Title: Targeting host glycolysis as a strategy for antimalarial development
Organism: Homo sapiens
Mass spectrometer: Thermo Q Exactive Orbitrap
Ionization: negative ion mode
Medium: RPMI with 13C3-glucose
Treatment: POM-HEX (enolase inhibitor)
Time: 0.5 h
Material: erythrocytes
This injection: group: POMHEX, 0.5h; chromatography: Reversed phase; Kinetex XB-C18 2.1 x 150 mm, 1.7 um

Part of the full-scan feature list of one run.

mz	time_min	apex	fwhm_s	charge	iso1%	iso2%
92.024	0.95	2.7e5	27	-	-	-
74.023	0.95	2.6e5	9	-	-	-
60.015	0.96	1.5e6	13	-	-	-
96.968	0.96	1.8e5	22	-	-	-
136.050	0.96	1.0e5	13	-	-	-
60.016	1.00	1.2e6	3	-	-	-
68.012	1.01	1.6e6	7	-	-	-
75.007	1.01	8.2e5	3	-	-	-
91.028	1.01	9.3e4	4	-	-	-
237.974	1.03	1.4e4	10	-	-	-
75.007	1.05	8.4e5	6	-	-	-
65.997	1.05	3.3e5	55	-	-	-
115.075	1.05	1.5e5	5	-	-	-
91.028	1.05	1.1e5	5	-	-	-
60.018	1.05	2.7e4	8	-	-	-
118.925	1.05	2.6e4	20	-	-	-
132.019	1.05	1.0e4	40	-	-	-
85.003	1.06	9.1e5	5	-	-	-
307.080	1.06	1.1e4	16	-	-	-
83.023	1.09	1.4e6	6	-	-	-
305.068	1.09	2.2e5	5	2	23	-
354.061	1.09	1.3e5	4	-	-	-
168.027	1.09	7.9e4	3	-	-	-
633.126	1.09	2.0e4	3	-	-	-
304.061	1.09	1.6e4	4	-	-	-
611.144	1.10	2.8e5	4	1	26	10
211.928	1.10	1.1e5	3	-	-	-
338.066	1.10	5.7e4	4	-	-	-
565.047	1.10	3.7e4	2	-	-	-
606.074	1.10	2.4e4	3	-	-	-
67.906	1.10	1.2e4	3	-	-	-
134.893	1.11	8.2e6	3	-	-	-
197.807	1.11	1.0e6	3	-	-	-
135.893	1.11	9.1e5	3	-	-	-
132.899	1.11	4.3e5	3	-	-	-
259.022	1.11	3.3e5	3	-	-	-
137.890	1.11	3.1e5	3	-	-	-
425.080	1.11	2.1e5	4	-	-	-
133.013	1.11	2.1e5	4	-	-	-
102.054	1.11	1.7e5	3	-	-	-
203.066	1.11	1.4e5	3	-	-	-
147.028	1.11	1.2e5	4	-	-	-
262.032	1.11	1.0e5	4	-	-	-
261.038	1.11	1.0e5	4	-	-	-
250.093	1.11	8.6e4	3	-	-	-
138.888	1.11	6.8e4	3	-	-	-
168.989	1.11	6.7e4	3	-	-	-
260.088	1.11	6.7e4	3	-	-	-
272.088	1.11	6.3e4	3	-	-	-
160.060	1.11	4.3e4	3	-	-	-
219.061	1.11	4.0e4	3	-	-	-
319.043	1.11	3.1e4	2	-	-	-
146.044	1.12	7.4e6	3	1	6	-
132.029	1.12	6.5e6	3	1	4	-
195.050	1.12	6.4e6	3	1	7	-
89.023	1.12	2.6e6	3	-	-	-
163.839	1.12	1.1e6	3	-	-	-
128.034	1.12	1.1e6	6	1	6	-
165.836	1.12	1.1e6	3	-	-	-
70.944	1.12	9.6e5	3	-	-	-
191.055	1.12	8.6e5	3	-	-	-
165.039	1.12	7.5e5	3	-	-	-
142.971	1.12	7.1e5	4	-	-	-
72.941	1.12	6.1e5	3	-	-	-
177.039	1.12	5.9e5	3	1	8	-
162.841	1.12	5.5e5	3	-	-	-
164.838	1.12	4.9e5	3	-	-	-
290.088	1.12	4.3e5	3	-	-	-
160.841	1.12	3.8e5	3	-	-	-
167.833	1.12	3.6e5	3	-	-	-
162.838	1.12	3.5e5	3	-	-	-
318.076	1.12	2.8e5	3	-	-	-
236.078	1.12	2.0e5	6	-	-	-
166.834	1.12	1.9e5	3	-	-	-
171.005	1.12	1.9e5	3	-	-	-
115.002	1.12	1.3e5	3	-	-	-
193.034	1.12	1.1e5	3	-	-	-
229.011	1.12	1.1e5	3	-	-	-
267.072	1.12	1.0e5	2	-	-	-
168.831	1.12	8.9e4	3	-	-	-
209.066	1.12	8.3e4	2	-	-	-
105.018	1.12	7.1e4	6	-	-	-
171.040	1.12	5.7e4	3	-	-	-
167.996	1.12	5.3e4	3	-	-	-
180.040	1.12	3.0e4	3	-	-	-
60.007	1.12	2.2e4	4	-	-	-
96.968	1.14	2.9e6	3	-	-	-
78.957	1.14	5.1e5	3	-	-	-
104.033	1.14	4.4e5	7	-	-	-
154.927	1.14	3.2e5	3	-	-	-
204.003	1.14	2.6e5	3	-	-	-
189.988	1.14	2.5e5	2	-	-	-
200.932	1.14	2.3e5	5	-	-	-
202.928	1.14	1.2e5	3	-	-	-
206.001	1.14	9.7e4	2	-	-	-
191.985	1.14	8.0e4	2	-	-	-
140.010	1.14	4.7e4	3	-	-	-
92.926	1.15	1.8e7	2	-	-	-
94.923	1.15	1.2e7	2	-	-	-
96.920	1.15	1.9e6	3	-	-	-
152.882	1.15	9.9e5	3	-	-	-
150.885	1.15	9.6e5	3	-	-	-
131.045	1.15	5.7e5	6	-	-	-
102.955	1.16	4.0e6	3	-	-	-
112.984	1.16	1.4e6	3	-	-	-
104.952	1.16	1.3e6	3	-	-	-
146.982	1.16	6.5e5	3	-	-	-
112.894	1.16	5.8e5	3	-	-	-
203.020	1.16	5.1e5	3	-	-	-
120.926	1.16	4.4e5	3	-	-	-
157.010	1.16	3.4e5	3	-	-	-
184.959	1.16	1.8e5	3	-	-	-
264.837	1.16	1.8e5	3	-	-	-
356.869	1.16	1.7e5	4	-	-	-
348.837	1.16	1.7e5	4	-	-	-
218.042	1.17	1.1e7	6	1	4	32
89.023	1.17	1.0e7	6	1	5	1
215.032	1.17	1.0e7	6	1	7	32
116.971	1.17	6.8e6	5	1	2	33
127.000	1.17	6.4e6	11	1	3	-
132.945	1.17	2.9e6	10	-	-	-
145.060	1.17	2.8e6	9	1	6	-
118.929	1.17	1.4e6	3	-	-	-
228.071	1.17	1.2e6	4	-	-	-
134.942	1.17	9.6e5	10	-	-	-
124.006	1.17	6.8e5	4	-	-	-
171.026	1.17	5.4e5	3	-	-	-
272.098	1.17	5.3e5	3	-	-	-
128.958	1.17	4.6e5	3	-	-	-
269.087	1.17	4.1e5	3	-	-	-
368.982	1.17	3.1e5	6	-	-	-
298.910	1.17	2.7e5	3	-	-	-
198.975	1.17	2.7e5	10	-	-	-
288.882	1.17	2.6e5	2	-	-	-
213.048	1.17	2.4e5	3	-	-	-
380.913	1.17	2.2e5	3	-	-	-
282.936	1.17	2.2e5	3	-	-	-
96.007	1.17	2.1e5	40	-	-	-
370.884	1.17	2.0e5	9	-	-	-
290.879	1.17	1.9e5	3	-	-	-
272.908	1.17	1.8e5	3	-	-	-
218.993	1.17	1.7e5	3	-	-	-
372.882	1.17	1.7e5	2	-	-	-
388.856	1.17	1.5e5	9	-	-	-
396.887	1.17	1.5e5	9	-	-	-
386.859	1.17	1.3e5	9	-	-	-
274.905	1.17	1.3e5	3	-	-	-
292.966	1.17	1.3e5	3	-	-	-
354.911	1.17	1.3e5	2	-	-	-
304.855	1.17	1.3e5	3	-	-	-
280.978	1.17	1.2e5	10	-	-	-
194.988	1.17	1.2e5	3	-	-	-
364.939	1.17	1.1e5	3	-	-	-
266.963	1.17	1.1e5	3	-	-	-
353.008	1.17	1.0e5	6	-	-	-
300.908	1.17	1.0e5	4	-	-	-
152.045	1.17	9.9e4	13	-	-	-
186.037	1.17	9.7e4	9	-	-	-
134.035	1.17	8.8e4	4	-	-	-
314.885	1.17	8.7e4	9	-	-	-
306.853	1.17	8.5e4	9	-	-	-
136.940	1.17	7.9e4	9	-	-	-
325.125	1.17	7.8e4	3	-	-	-
237.091	1.18	9.5e7	3	1	8	4
182.065	1.18	7.6e6	3	1	3	-
179.055	1.18	6.8e6	3	1	8	-
319.094	1.18	6.1e6	3	1	10	5
61.987	1.18	3.8e6	3	-	-	-
311.024	1.18	3.6e6	4	1	9	42
295.050	1.18	2.8e6	6	1	7	38
306.076	1.18	2.5e6	3	1	10	-
235.075	1.18	1.8e6	3	-	-	-
305.078	1.18	1.7e6	3	-	-	-
321.052	1.18	1.6e6	3	1	9	10
71.012	1.18	1.5e6	6	1	12	5
92.033	1.18	1.5e6	5	-	-	-
239.077	1.18	1.3e6	9	1	7	-
242.087	1.18	1.2e6	3	-	-	-
161.044	1.18	1.1e6	9	1	7	-
119.033	1.18	1.1e6	3	-	-	-
225.061	1.18	1.1e6	4	1	9	27
113.023	1.18	9.1e5	3	-	-	-
116.033	1.18	8.9e5	4	-	-	-
120.037	1.18	8.2e5	3	-	-	-
87.007	1.18	7.7e5	3	-	-	-
420.164	1.18	6.8e5	2	-	-	-
497.171	1.18	6.7e5	3	-	-	-
417.154	1.18	5.9e5	2	-	-	-
74.022	1.18	5.7e5	4	-	-	-
143.034	1.18	5.5e5	9	-	-	-
401.097	1.18	5.4e5	3	-	-	-
393.027	1.18	5.0e5	3	-	-	-
180.049	1.18	4.6e5	3	-	-	-
216.026	1.18	4.5e5	3	-	-	-
213.016	1.18	4.2e5	3	-	-	-
403.055	1.18	4.1e5	2	-	-	-
305.023	1.18	4.1e5	3	-	-	-
312.926	1.18	3.6e5	9	-	-	-
491.004	1.18	3.6e5	3	-	-	-
344.032	1.18	3.5e5	3	-	-	-
209.004	1.18	3.3e5	10	-	-	-
328.058	1.18	3.3e5	3	-	-	-
306.981	1.18	3.2e5	4	-	-	-
362.129	1.18	3.2e5	3	-	-	-
296.952	1.18	2.9e5	9	-	-	-
224.978	1.18	2.7e5	10	-	-	-
122.043	1.18	2.6e5	3	-	-	-
501.032	1.18	2.6e5	2	-	-	-
409.001	1.18	2.5e5	3	-	-	-
475.029	1.18	2.5e5	2	-	-	-
74.023	1.18	2.5e5	16	-	-	-
61.019	1.18	2.5e5	5	-	-	-
394.929	1.18	2.5e5	10	-	-	-
90.017	1.18	2.4e5	3	-	-	-
485.058	1.18	2.4e5	2	-	-	-
322.955	1.18	2.3e5	10	-	-	-
410.903	1.18	2.2e5	9	-	-	-
387.082	1.18	2.2e5	2	-	-	-
340.064	1.18	2.1e5	3	-	-	-
118.049	1.18	2.1e5	6	-	-	-
125.034	1.18	2.1e5	46	-	-	-
324.090	1.18	2.1e5	3	-	-	-
384.956	1.18	2.1e5	6	-	-	-
130.049	1.18	2.0e5	4	-	-	-
291.007	1.18	2.0e5	3	-	-	-
149.044	1.18	2.0e5	3	-	-	-
85.028	1.18	1.7e5	6	-	-	-
181.070	1.18	1.7e5	5	-	-	-
395.023	1.18	1.7e5	3	-	-	-
129.018	1.18	1.7e5	2	-	-	-
314.924	1.18	1.7e5	9	-	-	-
386.953	1.18	1.7e5	6	-	-	-
410.998	1.18	1.6e5	3	-	-	-
476.988	1.18	1.6e5	3	-	-	-
493.001	1.18	1.6e5	3	-	-	-
377.053	1.18	1.6e5	3	-	-	-
420.932	1.18	1.5e5	3	-	-	-
151.051	1.18	1.5e5	3	-	-	-
175.024	1.18	1.5e5	2	-	-	-
388.984	1.18	1.4e5	3	-	-	-
230.923	1.18	1.4e5	9	-	-	-
419.029	1.18	1.4e5	5	-	-	-
136.050	1.18	1.4e5	4	-	-	-
466.959	1.18	1.3e5	3	-	-	-
468.956	1.18	1.3e5	3	-	-	-
359.119	1.18	1.2e5	3	-	-	-
450.985	1.18	1.1e5	5	-	-	-
115.030	1.18	1.1e5	3	-	-	-
315.018	1.18	1.1e5	3	-	-	-
482.933	1.18	1.0e5	3	-	-	-
187.000	1.18	1.0e5	5	-	-	-
216.946	1.18	1.0e5	10	-	-	-
99.007	1.18	9.9e4	5	-	-	-
328.135	1.18	8.3e4	4	-	-	-
156.026	1.18	8.3e4	9	-	-	-
174.087	1.18	7.9e4	3	-	-	-
462.917	1.18	7.9e4	8	-	-	-
566.933	1.18	7.4e4	3	-	-	-
548.962	1.18	6.0e4	5	-	-	-
216.907	1.18	5.5e4	10	-	-	-
229.023	1.18	4.9e4	9	-	-	-
197.021	1.18	4.6e4	4	-	-	-
335.068	1.19	5.4e6	3	1	11	9
164.054	1.19	1.2e6	9	-	-	-
88.039	1.19	1.1e6	3	-	-	-
79.956	1.19	9.6e5	3	-	-	-
417.071	1.19	9.4e5	3	-	-	-
513.145	1.19	9.0e5	3	-	-	-
130.061	1.19	6.7e5	3	-	-	-
238.089	1.19	5.9e5	3	-	-	-
515.048	1.19	4.4e5	3	-	-	-
433.045	1.19	4.0e5	3	-	-	-
212.064	1.19	3.4e5	2	-	-	-
499.074	1.19	3.4e5	3	-	-	-
254.968	1.19	3.0e5	3	-	-	-
475.190	1.19	2.6e5	3	-	-	-
79.955	1.19	2.4e5	4	-	-	-
403.000	1.19	2.4e5	3	-	-	-
131.033	1.19	2.2e5	9	-	-	-
337.054	1.19	1.9e5	3	-	-	-
404.958	1.19	1.8e5	9	-	-	-
134.043	1.19	1.6e5	3	-	-	-
328.900	1.19	1.6e5	3	-	-	-
506.977	1.19	1.5e5	3	-	-	-
588.980	1.19	1.5e5	3	-	-	-
573.007	1.19	1.4e5	3	-	-	-
188.020	1.19	1.4e5	4	-	-	-
412.900	1.19	1.3e5	9	-	-	-
243.038	1.19	9.0e4	9	-	-	-
426.877	1.19	7.2e4	9	-	-	-
63.961	1.20	5.1e6	2	-	-	-
114.054	1.20	1.2e6	3	-	-	-
101.023	1.20	9.6e5	15	-	-	-
102.026	1.20	5.7e5	15	-	-	-
450.921	1.20	9.3e4	9	-	-	-
60.016	1.21	5.2e6	9	-	-	-
116.070	1.21	3.7e6	3	-	-	-
180.065	1.21	1.5e6	2	-	-	-
61.016	1.21	1.4e6	19	-	-	-
138.055	1.21	9.8e5	2	-	-	-
198.074	1.21	9.7e5	3	-	-	-
148.042	1.21	8.5e5	3	-	-	-
173.103	1.21	4.2e5	17	-	-	-
256.059	1.21	4.2e5	3	-	-	-
132.011	1.21	3.7e5	2	-	-	-
125.016	1.21	3.2e5	2	-	-	-
184.097	1.21	2.8e5	2	-	-	-
174.029	1.21	2.1e5	2	-	-	-
370.979	1.21	1.9e5	6	-	-	-
220.082	1.21	1.6e5	3	-	-	-
100.039	1.21	6.9e4	8	-	-	-
200.032	1.21	6.8e4	6	-	-	-
89.020	1.21	4.1e4	3	-	-	-
130.086	1.22	1.2e7	3	1	7	-
94.923	1.22	2.2e6	3	-	-	-
374.244	1.22	1.4e6	4	1	23	-
212.090	1.22	1.2e6	3	-	-	-
188.045	1.22	7.9e5	3	-	-	-
434.265	1.22	7.8e5	4	1	25	-
410.221	1.22	6.1e5	3	1	17	29
228.064	1.22	4.7e5	3	-	-	-
313.161	1.22	4.7e5	3	-	-	-
310.150	1.22	4.2e5	3	-	-	-
204.019	1.22	4.0e5	3	-	-	-
96.920	1.22	3.9e5	4	-	-	-
214.048	1.22	2.6e5	3	-	-	-
275.054	1.22	2.4e5	3	-	-	-
134.046	1.22	2.3e5	3	-	-	-
136.039	1.22	1.5e5	10	-	-	-
444.912	1.22	1.3e5	6	-	-	-
316.722	1.22	1.1e5	3	-	-	-
442.915	1.22	9.5e4	6	-	-	-
184.830	1.22	9.0e4	3	-	-	-
241.074	1.22	6.5e4	4	-	-	-
240.793	1.22	6.1e4	3	-	-	-
355.005	1.22	6.0e4	7	-	-	-
150.055	1.22	5.9e4	9	-	-	-
222.120	1.22	5.8e4	6	-	-	-
458.889	1.22	5.6e4	3	-	-	-
244.787	1.22	5.3e4	3	-	-	-
324.793	1.22	5.1e4	4	-	-	-
446.909	1.22	5.1e4	5	-	-	-
92.926	1.23	3.3e6	4	-	-	-
221.121	1.23	1.9e6	7	1	9	4
420.250	1.23	7.2e5	3	1	22	-
612.343	1.23	3.8e5	3	1	30	-
164.070	1.23	2.5e5	9	-	-	-
299.098	1.23	2.2e5	3	-	-	-
207.105	1.23	2.1e5	5	-	-	-
464.276	1.23	2.0e5	3	-	-	-
353.049	1.23	1.9e5	3	-	-	-
285.083	1.23	1.5e5	3	-	-	-
170.901	1.23	1.2e5	11	-	-	-
242.790	1.23	1.1e5	3	-	-	-
168.856	1.23	1.0e5	3	-	-	-
166.859	1.23	9.4e4	3	-	-	-
300.748	1.23	9.4e4	3	-	-	-
266.835	1.23	9.3e4	5	-	-	-
168.065	1.23	8.5e4	3	-	-	-
318.720	1.23	8.3e4	3	-	-	-
274.866	1.23	7.9e4	5	-	-	-
258.764	1.23	7.7e4	3	-	-	-
150.885	1.23	7.5e4	3	-	-	-
302.746	1.23	7.4e4	3	-	-	-
428.938	1.23	7.3e4	6	-	-	-
258.892	1.23	6.9e4	4	-	-	-
276.863	1.23	6.8e4	5	-	-	-
248.863	1.23	6.5e4	4	-	-	-
358.866	1.23	6.4e4	4	-	-	-
226.816	1.23	6.4e4	3	-	-	-
250.860	1.23	6.3e4	6	-	-	-
460.886	1.23	6.2e4	5	-	-	-
152.882	1.23	6.2e4	3	-	-	-
362.814	1.23	6.1e4	5	-	-	-
207.050	1.23	6.0e4	6	-	-	-
134.060	1.23	5.8e4	3	-	-	-
334.822	1.23	5.4e4	3	-	-	-
231.062	1.23	5.0e4	6	-	-	-
259.022	1.23	4.8e4	11	-	-	-
161.993	1.23	4.7e4	7	-	-	-
174.930	1.23	4.7e4	8	-	-	-
210.060	1.23	4.0e4	9	-	-	-
142.974	1.24	2.1e6	11	-	-	-
115.919	1.24	6.3e5	9	-	-	-
78.957	1.24	4.2e5	20	-	-	-
130.943	1.24	2.2e5	3	-	-	-
347.040	1.24	1.0e5	22	-	-	-
373.024	1.24	6.0e4	11	-	-	-
189.040	1.24	6.0e4	10	-	-	-
100.932	1.24	5.7e4	7	-	-	-
126.995	1.24	3.9e4	5	-	-	-
113.023	1.26	4.1e5	11	-	-	-
145.097	1.26	1.9e5	15	-	-	-
154.927	1.26	1.4e5	11	-	-	-
200.972	1.26	8.5e4	9	-	-	-
116.919	1.26	7.2e4	4	-	-	-
478.890	1.26	6.1e4	5	-	-	-
129.004	1.26	5.2e4	7	-	-	-
452.888	1.26	5.2e4	6	-	-	-
156.924	1.26	4.8e4	9	-	-	-
